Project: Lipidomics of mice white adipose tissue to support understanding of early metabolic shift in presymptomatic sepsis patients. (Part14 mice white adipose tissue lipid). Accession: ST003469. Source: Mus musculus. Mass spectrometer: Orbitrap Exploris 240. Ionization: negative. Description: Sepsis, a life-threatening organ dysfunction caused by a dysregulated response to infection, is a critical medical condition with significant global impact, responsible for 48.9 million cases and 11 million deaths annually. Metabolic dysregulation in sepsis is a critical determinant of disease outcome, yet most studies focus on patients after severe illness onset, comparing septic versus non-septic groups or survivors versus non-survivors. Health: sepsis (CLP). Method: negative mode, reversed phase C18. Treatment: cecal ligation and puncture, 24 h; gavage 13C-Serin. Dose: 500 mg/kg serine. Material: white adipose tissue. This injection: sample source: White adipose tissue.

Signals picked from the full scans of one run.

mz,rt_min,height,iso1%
1230.205,13.43,7.8e5,102
1063.136,13.43,5.8e5,68
792.612,13.43,5.7e5,51
1088.157,13.43,5.4e5,102
1061.138,13.43,4.2e5,95
936.112,13.43,4.1e5,82
512.166,13.43,2.2e5,-
231.917,13.43,1.9e5,-
955.122,13.43,1.5e5,52
941.656,13.43,1.4e5,-
953.124,13.43,1.2e5,-
308.908,13.43,1.1e5,-
828.591,13.43,1.1e5,-
1236.147,13.43,1.1e5,-
846.562,13.44,2.7e5,51
1161.055,13.44,2.4e5,116
1160.055,13.44,2.0e5,-
801.530,13.44,1.3e5,39
1094.152,13.44,1.0e5,-
802.575,13.45,6.0e5,50
219.845,13.45,3.9e5,-
804.372,13.45,3.4e5,45
733.543,13.45,2.1e5,56
808.368,13.45,1.5e5,-
1022.220,13.46,2.3e5,53
229.921,13.46,2.3e5,-
814.400,13.46,2.0e5,36
911.647,13.46,1.9e5,56
271.921,13.46,1.5e5,-
420.841,13.46,1.2e5,-
995.259,13.47,3.1e5,95
695.526,13.47,2.0e5,40
618.221,13.47,1.5e5,-
763.515,13.47,1.2e5,-
766.356,13.48,4.2e5,43
770.351,13.48,1.8e5,-
626.252,13.48,1.5e5,-
418.071,13.48,1.2e5,-
778.386,13.48,1.0e5,-
215.868,13.49,2.6e5,-
818.627,13.49,2.6e5,60
616.224,13.49,2.0e5,-
1180.122,13.49,1.0e5,-
692.340,13.50,7.2e5,28
1024.176,13.50,3.1e5,-
263.889,13.50,1.8e5,-
1110.117,13.51,7.0e5,96
893.155,13.51,4.9e5,79
1090.059,13.51,4.6e5,100
804.106,13.51,4.1e5,-
1152.189,13.51,3.5e5,104
1037.195,13.51,2.2e5,96
1114.122,13.51,2.0e5,76
1216.132,13.51,1.8e5,51
1214.152,13.51,1.4e5,-
1206.099,13.51,1.1e5,91
1056.090,13.51,1.1e5,-
1092.057,13.52,6.3e5,93
1215.135,13.52,1.4e5,-
1126.178,13.52,1.3e5,74
416.074,13.52,1.2e5,-
1125.175,13.52,1.1e5,-
303.939,13.52,1.1e5,-
488.828,13.52,1.0e5,-
207.837,13.53,2.8e5,-
702.544,13.53,2.3e5,31
341.049,13.53,1.6e5,-
219.892,13.53,1.3e5,-
444.105,13.53,1.1e5,-
617.226,13.53,1.1e5,-
261.892,13.55,2.6e5,-
695.526,13.55,1.7e5,-
906.229,13.56,7.0e5,89
905.228,13.56,6.8e5,-
1042.121,13.56,5.0e5,53
593.122,13.56,4.9e5,56
743.139,13.56,4.5e5,-
1041.123,13.56,4.2e5,-
1040.122,13.56,3.9e5,-
745.137,13.56,3.2e5,41
1032.092,13.56,2.5e5,61
834.189,13.56,1.7e5,65
833.188,13.56,1.7e5,-
1030.095,13.56,1.7e5,86
1267.227,13.56,1.6e5,64
776.385,13.56,1.6e5,-
964.210,13.56,1.6e5,-
1050.151,13.56,1.5e5,96
514.893,13.56,1.2e5,-
1266.229,13.56,1.1e5,-
778.384,13.56,1.0e5,-
209.834,13.56,9.8e4,-
1213.157,13.57,1.3e5,-
864.534,13.58,1.6e5,-
439.888,13.58,1.3e5,-
803.105,13.59,6.8e5,-
1112.115,13.59,6.8e5,63
796.546,13.59,5.0e5,44
1108.116,13.59,3.7e5,86
1151.190,13.59,2.6e5,-
879.142,13.60,7.7e5,-
971.190,13.60,5.3e5,-
805.104,13.60,4.3e5,48
895.155,13.60,3.2e5,-
881.138,13.60,1.2e5,-
1316.155,13.61,3.0e5,-
1072.168,13.61,1.6e5,-
846.562,13.62,2.1e5,-
1221.182,13.62,2.0e5,-
1285.285,13.62,1.5e5,-
1129.624,13.62,1.4e5,-
1223.182,13.62,1.2e5,-
847.645,13.63,7.2e5,70
987.633,13.63,6.1e5,48
1085.128,13.63,5.1e5,-
804.591,13.63,4.3e5,52
203.074,13.63,4.0e5,-
1322.187,13.63,3.4e5,85
1061.637,13.63,2.9e5,71
1286.279,13.63,2.8e5,97
877.211,13.63,2.2e5,-
878.216,13.63,2.2e5,-
201.071,13.63,2.1e5,-
227.495,13.63,2.1e5,-
1073.167,13.63,1.8e5,-
874.665,13.64,4.8e5,53
915.631,13.64,4.2e5,69
1055.619,13.64,3.1e5,90
942.649,13.64,2.7e5,-
1089.126,13.64,2.6e5,-
1313.161,13.64,2.6e5,106
941.636,13.64,2.5e5,-
1219.179,13.64,2.5e5,-
1123.606,13.64,2.4e5,-
983.618,13.64,2.3e5,70
1301.170,13.64,1.9e5,96
909.636,13.64,1.8e5,-
1009.622,13.64,1.8e5,100
971.655,13.64,1.6e5,-
1087.128,13.65,5.6e5,-
1002.598,13.65,3.7e5,64
1300.169,13.65,1.4e5,-
1271.212,13.65,1.3e5,-
1187.751,13.65,1.1e5,-
821.630,13.66,4.1e5,51
834.622,13.66,2.0e5,-
862.184,13.66,2.0e5,77
1029.605,13.66,1.7e5,-
943.204,13.66,1.6e5,-
941.204,13.66,1.6e5,-
957.605,13.66,1.4e5,-
967.634,13.67,4.9e5,58
1099.194,13.67,3.9e5,68
961.617,13.67,3.0e5,51
905.228,13.67,3.0e5,-
1098.202,13.67,3.0e5,-
1097.202,13.67,2.5e5,-
889.617,13.67,2.4e5,67
976.583,13.67,2.2e5,65
861.184,13.67,2.2e5,-
1155.189,13.67,1.7e5,-
908.227,13.67,1.6e5,-
1071.168,13.67,1.3e5,-
889.196,13.67,1.1e5,-
935.111,13.67,1.0e5,-
207.976,13.67,1.0e5,-
1113.569,13.67,1.0e5,-
729.473,13.69,4.5e5,46
748.399,13.69,1.7e5,53
271.921,13.69,1.5e5,-
1097.590,13.69,1.3e5,-
1270.223,13.69,1.3e5,-
738.370,13.70,6.1e5,38
728.341,13.70,5.5e5,40
730.575,13.70,3.5e5,40
725.499,13.70,3.5e5,-
860.638,13.70,2.8e5,59
732.336,13.70,2.3e5,-
493.242,13.70,1.8e5,-
1227.224,13.70,1.5e5,-
773.482,13.70,1.0e5,-
1159.237,13.71,7.4e5,106
256.955,13.71,1.9e5,-
210.950,13.71,1.7e5,-
229.874,13.71,1.3e5,-
626.253,13.71,1.1e5,-
870.667,13.72,2.6e5,64
225.897,13.73,2.2e5,-
1369.150,13.73,1.9e5,-
750.517,13.73,1.4e5,-
673.499,13.73,1.1e5,-
700.518,13.73,1.1e5,-
774.414,13.74,7.1e5,41
1277.101,13.74,6.6e5,107
751.515,13.74,6.2e5,48
754.575,13.74,6.1e5,41
844.651,13.74,4.5e5,46
629.492,13.74,4.4e5,43
758.352,13.74,3.8e5,39
780.591,13.74,3.2e5,47
